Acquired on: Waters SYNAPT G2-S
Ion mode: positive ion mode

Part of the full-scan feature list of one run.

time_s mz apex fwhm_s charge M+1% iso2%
212 201.115 9.9e3 5 - - -
212 150.091 7.8e3 5 1 10 -
213 245.095 1.1e4 5 - - -
216 175.148 9.6e3 4 1 11 -
216 409.182 7.0e3 4 1 22 -
226 270.170 4.1e4 5 1 14 -
226 252.159 2.7e4 5 1 20 -
226 292.152 1.5e4 5 1 17 -
226 177.128 7.6e3 5 - - -
271 255.065 1.1e4 4 1 14 -
300 102.013 6.9e3 164 - - -
327 259.097 2.7e4 4 - - -
328 489.103 8.8e3 4 - - -
332 705.382 1.7e4 5 1 39 9
334 374.254 8.4e3 5 - - -
350 394.149 1.2e4 3 - - -
351 1104.780 1.1e4 8 - - -
351 1104.605 9.6e3 9 1 67 -
351 1043.404 9.6e3 11 - - -
351 1104.899 9.1e3 12 - - -
352 1097.664 1.3e5 5 - - -
352 1097.723 1.3e5 5 - - -
352 1166.267 1.3e5 5 1 6 -
352 1097.782 1.3e5 5 - - -
352 1166.205 1.2e5 4 - - -
352 1097.605 1.2e5 5 - - -
352 1097.841 1.2e5 5 - - -
352 1166.331 1.2e5 5 - - -
352 1036.794 1.1e5 5 1 8 10
352 1166.143 1.1e5 4 - - -
352 1166.393 1.1e5 5 - - -
352 1097.546 1.1e5 5 - - -
352 1036.739 1.0e5 5 - - -
352 1097.900 9.7e4 5 - - -
352 1036.683 9.5e4 5 - - -
352 1166.079 8.7e4 5 - - -
352 1036.628 8.4e4 5 3 95 -
352 982.279 7.8e4 5 - - -
352 1097.959 7.6e4 5 - - -
352 982.226 7.5e4 5 - - -
352 982.332 7.4e4 5 - - -
352 1097.488 7.1e4 5 - - -
352 982.173 6.9e4 5 - - -
352 1166.017 6.6e4 4 2 110 -
352 1036.572 6.5e4 5 3 146 -
352 1037.017 6.4e4 5 - - -
352 982.385 6.0e4 7 - - -
352 982.120 5.9e4 5 - - -
352 1098.018 5.9e4 5 1 17 -
352 1037.072 5.8e4 5 - - -
352 982.437 5.7e4 5 - - -
352 1166.580 5.4e4 5 - - -
352 1097.429 4.7e4 5 - - -
352 1036.515 4.7e4 5 3 251 -
352 933.215 4.6e4 5 - - -
352 1098.077 4.4e4 5 - - -
352 1165.955 4.3e4 5 2 201 -
352 982.490 4.2e4 5 - - -
352 933.265 3.8e4 5 - - -
352 1166.643 3.8e4 7 - - -
352 933.167 3.7e4 5 - - -
352 1037.128 3.5e4 5 - - -
352 933.315 3.4e4 5 - - -
352 933.115 3.3e4 5 - - -
352 933.365 3.3e4 5 - - -
352 982.015 3.1e4 5 - - -
352 933.065 3.1e4 7 - - -
352 1165.891 3.1e4 4 - - -
352 1097.370 3.0e4 5 - - -
352 982.543 2.9e4 7 - - -
352 1098.135 2.7e4 7 - - -
352 1036.459 2.7e4 7 - - -
352 1166.706 2.4e4 8 - - -
352 933.415 2.3e4 5 - - -
352 982.596 2.3e4 7 - - -
352 1165.829 2.2e4 4 - - -
352 933.015 1.8e4 5 2 78 -
352 1099.955 1.7e4 8 - - -
352 1100.076 1.7e4 7 - - -
352 981.961 1.7e4 7 - - -
352 1099.900 1.7e4 5 - - -
352 888.920 1.6e4 4 - - -
352 982.701 1.6e4 10 - - -
352 888.824 1.6e4 4 - - -
352 888.776 1.5e4 7 - - -
352 1099.778 1.5e4 7 - - -
352 1098.253 1.4e4 10 1 57 -
352 888.730 1.4e4 5 - - -
352 932.963 1.4e4 5 2 112 -
352 888.872 1.3e4 5 - - -
352 981.907 1.2e4 7 - - -
352 984.172 1.1e4 9 - - -
352 984.228 1.1e4 9 - - -
352 1168.392 1.1e4 9 2 177 -
352 1099.192 1.1e4 7 - - -
352 1098.311 1.0e4 12 - - -
352 1165.769 1.0e4 9 - - -
352 933.566 1.0e4 10 - - -
352 984.067 9.0e3 7 - - -
352 1167.766 9.0e3 6 - - -
352 1108.079 8.5e3 10 - - -
352 1167.955 7.5e3 9 2 184 -
352 1177.208 7.1e3 10 - - -
352 1105.491 7.0e3 9 - - -
352 1173.826 6.3e3 14 - - -
352 1045.852 6.3e3 9 1 97 -
353 1100.133 2.1e4 9 - - -
353 1099.838 1.5e4 9 - - -
353 1038.738 1.5e4 4 3 157 -
353 1036.403 1.5e4 6 - - -
353 984.435 1.5e4 8 - - -
353 984.277 1.2e4 8 - - -
353 1038.681 1.1e4 8 3 115 -
353 984.330 1.1e4 8 - - -
353 984.384 1.0e4 11 - - -
353 932.914 8.8e3 4 - - -
353 1176.330 8.7e3 7 - - -
353 1045.905 8.3e3 8 2 74 -
353 1105.551 7.9e3 8 - - -
353 1107.843 7.8e3 10 - - -
353 1107.371 7.7e3 7 - - -
353 1107.193 7.6e3 9 - - -
353 983.860 7.6e3 8 - - -
353 1176.455 7.3e3 9 - - -
353 1168.079 7.2e3 10 2 195 -
353 1046.016 7.1e3 6 - - -
353 1167.828 7.0e3 8 - - -
353 983.754 7.0e3 9 - - -
353 1105.253 6.9e3 9 - - -
353 1044.187 6.5e3 4 - - -
354 1101.486 1.4e5 11 1 6 4
354 1101.546 1.3e5 11 - - -
354 1101.429 1.3e5 11 - - -
354 1040.239 1.1e5 8 - - -
354 1101.370 1.0e5 8 - - -
354 1040.294 1.0e5 7 1 7 -
354 1170.204 9.8e4 13 - - -
354 1101.309 9.7e4 11 - - -
354 1040.182 9.1e4 7 - - -
354 1170.141 9.0e4 11 - - -
354 1040.405 8.9e4 8 - - -
354 1101.193 8.4e4 12 1 17 11
354 1101.252 8.0e4 8 1 17 -
354 985.542 7.4e4 7 - - -
354 985.595 7.4e4 8 - - -
354 985.647 6.9e4 8 - - -
354 985.489 6.7e4 7 - - -
354 985.437 5.2e4 7 - - -
354 1169.954 5.1e4 8 1 32 -
354 985.385 4.5e4 6 - - -
354 1169.891 3.9e4 11 1 58 -
354 936.315 3.9e4 8 - - -
354 936.414 3.8e4 7 - - -
354 936.365 3.8e4 8 - - -
354 936.465 3.5e4 8 - - -
354 985.331 3.0e4 7 - - -
354 1169.830 2.9e4 11 - - -
354 984.593 2.8e4 10 - - -
354 935.514 2.1e4 8 - - -
354 935.414 1.8e4 9 - - -
354 984.486 1.8e4 8 - - -
354 891.824 1.6e4 8 - - -
354 891.872 1.5e4 8 - - -
354 891.778 1.5e4 7 - - -
354 891.730 1.3e4 7 - - -
354 935.363 1.2e4 11 2 105 -
354 1108.311 9.3e3 8 1 70 -
354 1108.135 9.2e3 11 - - -
354 891.014 8.6e3 7 - - -
354 891.586 8.4e3 6 - - -
354 1038.299 8.3e3 8 3 116 -
354 1038.512 8.1e3 7 3 196 -
354 1047.794 7.4e3 9 - - -
354 1047.575 7.1e3 9 - - -
354 1108.020 6.9e3 10 - - -
354 1042.350 6.8e3 8 - - -
354 1035.682 6.4e3 7 - - -
354 1047.349 6.3e3 6 - - -
355 1100.427 1.0e5 13 - - -
355 1170.392 9.3e4 12 1 7 7
355 1100.485 8.1e4 10 - - -
355 985.698 7.9e4 12 - - -
355 1039.457 7.5e4 12 - - -
355 1169.390 7.1e4 10 - - -
355 1169.203 6.4e4 10 - - -
355 985.752 6.1e4 8 - - -
355 1039.348 5.9e4 8 3 97 -
355 1169.141 5.6e4 14 - - -
355 1100.368 5.1e4 9 - - -
355 984.750 4.6e4 8 - - -
355 1100.309 3.9e4 9 - - -
355 1100.897 3.6e4 10 - - -
355 1100.250 3.4e4 9 - - -
355 985.116 3.4e4 15 1 56 -
355 1101.073 3.3e4 12 1 71 -
355 1169.641 3.1e4 10 - - -
355 1039.903 2.9e4 10 - - -
355 1168.955 2.9e4 11 - - -
355 1101.017 2.8e4 8 1 109 20
355 935.613 2.5e4 10 2 65 -
355 935.713 2.3e4 8 2 125 -
355 985.278 2.2e4 8 1 31 -
355 1171.079 1.2e4 11 1 61 -
355 936.064 1.1e4 7 - - -
355 1099.313 9.5e3 9 3 117 -
355 1172.515 8.2e3 8 - - -
355 1098.487 7.7e3 9 1 104 -
355 1107.545 7.6e3 8 - - -
355 1178.582 6.8e3 7 - - -
355 1168.013 6.7e3 12 - - -
357 1101.663 1.0e5 12 1 7 -
357 1169.327 9.1e4 12 1 91 -
357 1169.266 8.9e4 12 1 100 -
357 1040.516 8.4e4 12 - - -
357 1100.602 8.2e4 12 - - -
357 1169.452 7.6e4 11 - - -
357 1039.571 7.4e4 10 2 75 -
357 1169.516 7.0e4 11 2 102 -
357 1101.781 7.0e4 9 1 13 -
357 1100.780 6.2e4 10 - - -
357 1100.836 5.9e4 17 1 103 10
357 984.856 5.9e4 12 1 87 -
357 985.805 5.8e4 10 - - -
357 1040.628 5.7e4 10 - - -
357 984.803 5.2e4 8 - - -
357 1170.642 5.0e4 9 - - -
357 1039.293 5.0e4 11 3 125 -
357 1169.079 4.8e4 11 2 100 -
357 984.961 4.7e4 12 1 67 -
357 985.013 4.3e4 10 1 64 -
357 1169.705 4.2e4 12 - - -
357 1039.793 3.8e4 8 3 195 -
357 984.644 3.7e4 11 - - -
357 1100.957 3.6e4 12 1 101 -
357 936.566 3.2e4 8 - - -
357 936.615 3.1e4 10 - - -
357 936.515 3.1e4 10 - - -
357 1169.766 2.9e4 8 - - -
357 1039.848 2.8e4 8 - - -
357 935.663 2.7e4 8 2 85 -
357 935.763 2.6e4 8 2 118 -
357 935.564 2.5e4 8 - - -
357 986.068 2.2e4 9 - - -
357 935.812 2.0e4 7 1 77 -
357 935.463 1.8e4 8 2 77 -
357 1102.134 1.7e4 9 - - -
357 892.014 1.4e4 10 - - -
357 1038.566 1.2e4 5 2 192 -
357 891.967 1.2e4 8 - - -
357 891.106 1.2e4 5 1 65 -
357 891.156 1.2e4 8 1 51 -
357 891.203 1.1e4 8 - - -
357 891.062 1.1e4 8 1 82 -
357 891.250 1.1e4 5 - - -
357 1171.017 9.6e3 11 1 71 58
357 1102.722 9.1e3 8 - - -
357 1168.208 8.8e3 10 - - -
357 1109.195 7.3e3 9 - - -
357 1047.519 7.3e3 9 - - -
357 1041.070 7.2e3 9 - - -
357 1171.766 7.1e3 9 - - -
357 936.864 7.0e3 10 - - -
357 890.963 6.9e3 8 - - -
357 1099.073 6.6e3 8 - - -
357 1172.326 6.4e3 11 2 133 -
358 1102.370 8.4e3 10 - - -
358 1108.370 6.7e3 9 - - -
358 1046.628 6.3e3 10 - - -
360 1102.429 9.5e3 10 - - -
361 1100.541 1.8e5 4 - - -
361 1101.725 1.8e5 10 - - -
361 1040.579 1.7e5 5 - - -
361 1101.604 1.6e5 12 - - -
361 1170.515 1.4e5 16 - - -
361 1100.723 1.3e5 11 - - -
361 1170.580 1.3e5 13 - - -
361 1170.453 1.3e5 11 1 26 12
361 1100.661 1.2e5 12 - - -
361 1039.515 1.2e5 12 - - -
361 1039.730 1.0e5 4 1 57 -
361 1040.684 9.9e4 11 - - -
361 984.700 9.8e4 5 - - -
361 984.907 9.4e4 11 1 87 -
361 1037.007 8.9e4 5 - - -
361 1170.702 8.7e4 10 1 22 -
361 982.271 8.4e4 5 - - -
361 1101.130 8.3e4 5 - - -
361 985.175 7.7e4 5 1 39 -
361 982.328 7.7e4 5 - - -
361 1166.771 6.2e4 5 - - -
361 1170.832 6.1e4 10 - - -
361 1100.191 6.1e4 5 - - -
361 985.062 5.9e4 5 - - -
361 1101.895 5.7e4 11 - - -
361 1168.882 5.7e4 10 - - -
361 1039.963 5.6e4 5 - - -
361 1169.018 5.5e4 13 - - -
361 1098.197 4.9e4 5 - - -
361 1037.461 3.9e4 9 - - -
361 1040.907 3.9e4 10 1 66 -
361 1167.141 3.8e4 4 1 35 -
361 1041.138 3.5e4 8 - - -
361 1037.403 3.5e4 7 - - -
361 1103.132 3.2e4 3 - - -
361 984.541 3.2e4 13 - - -
361 982.643 2.9e4 5 - - -
361 1177.461 2.8e4 5 - - -
361 1038.908 2.7e4 9 3 283 -
361 1103.438 2.7e4 8 - - -
361 1098.362 2.5e4 5 - - -
361 1103.371 2.5e4 9 - - -
361 1178.520 2.4e4 8 - - -
361 1173.639 2.4e4 4 - - -
361 1171.635 2.3e4 3 - - -
361 1102.311 2.2e4 10 - - -
361 1108.257 2.2e4 6 - - -
361 1166.947 2.1e4 7 - - -
361 1045.731 1.9e4 11 - - -
361 1108.188 1.8e4 4 - - -
361 1177.517 1.6e4 6 - - -
361 1099.428 1.6e4 11 - - -
361 1110.902 1.6e4 5 - - -
361 1168.332 1.5e4 11 2 211 -
361 1179.592 1.5e4 9 - - -
361 1098.901 1.5e4 3 - - -
361 983.958 1.4e4 10 - - -
361 1171.267 1.4e4 10 - - -
361 1111.851 1.3e4 11 - - -
361 1046.073 1.3e4 5 - - -
361 1098.846 1.3e4 5 - - -
361 1107.312 1.3e4 14 - - -
363 1170.763 7.4e4 3 - - -
363 1169.000 4.7e4 7 - - -
363 1038.961 3.9e4 5 - - -
363 1100.008 3.8e4 5 - - -
363 985.229 2.9e4 4 1 56 -
363 1166.828 2.6e4 7 - - -
363 1099.899 2.6e4 5 - - -
363 1107.429 1.6e4 13 - - -
363 1174.290 1.5e4 7 - - -
363 1181.456 1.2e4 5 - - -
363 1042.575 1.0e4 9 - - -
365 1040.842 3.6e4 8 - - -
365 1037.966 2.8e4 6 - - -
365 1046.791 2.3e4 7 - - -
365 1172.886 1.6e4 10 - - -
366 1050.457 3.6e4 10 - - -
366 1037.239 3.0e4 6 - - -
366 1098.424 2.6e4 9 - - -
366 995.231 2.2e4 9 - - -
367 1181.770 4.6e4 7 - - -
367 1181.960 3.6e4 7 - - -
367 1169.059 2.5e4 6 - - -
367 1181.327 1.8e4 13 - - -
367 1166.896 1.5e4 9 - - -
367 1050.293 1.2e4 16 - - -
368 1112.489 5.5e4 6 - - -
368 1181.512 4.2e4 3 3 112 -
368 1050.849 3.8e4 4 - - -
368 1112.433 3.4e4 13 - - -
368 1112.138 3.3e4 6 - - -
368 1050.791 3.0e4 5 - - -
368 1182.085 2.0e4 7 - - -
368 995.109 1.6e4 3 - - -
368 1107.486 1.2e4 21 - - -
369 1112.382 1.0e5 6 - - -
369 1050.507 7.3e4 3 - - -
369 1181.584 6.2e4 7 - - -
369 1112.548 6.2e4 7 - - -
369 1181.708 5.7e4 6 - - -
369 1181.642 4.6e4 7 - - -
369 1051.018 2.6e4 7 - - -
369 1170.639 1.9e4 3 - - -
370 1050.742 3.0e4 11 - - -
370 1039.234 2.4e4 7 - - -
370 995.179 1.2e4 9 - - -
373 1050.629 2.1e4 6 - - -
373 1097.540 8.0e3 7 - - -
374 1112.260 6.4e4 6 - - -
374 1169.441 1.7e4 7 - - -
374 1169.956 1.0e4 7 - - -
374 1112.606 9.5e3 9 - - -
374 936.366 7.6e3 7 - - -
374 1112.020 7.3e3 9 - - -
375 1097.830 4.1e4 6 - - -
375 1111.723 3.7e4 7 - - -
375 1101.720 2.7e4 7 - - -
375 1169.322 2.6e4 5 1 86 -
375 1040.509 2.5e4 4 - - -
375 1039.621 1.8e4 4 - - -
375 1180.687 1.7e4 7 - - -
375 936.260 1.7e4 9 - - -
375 1170.386 1.7e4 8 - - -
375 1100.601 1.5e4 10 - - -
375 1166.070 1.4e4 7 - - -
375 1036.568 1.3e4 9 3 150 -
375 1101.902 1.0e4 9 - - -
375 1181.327 9.3e3 8 - - -
375 936.311 6.9e3 7 - - -
376 1170.511 3.1e4 5 - - -
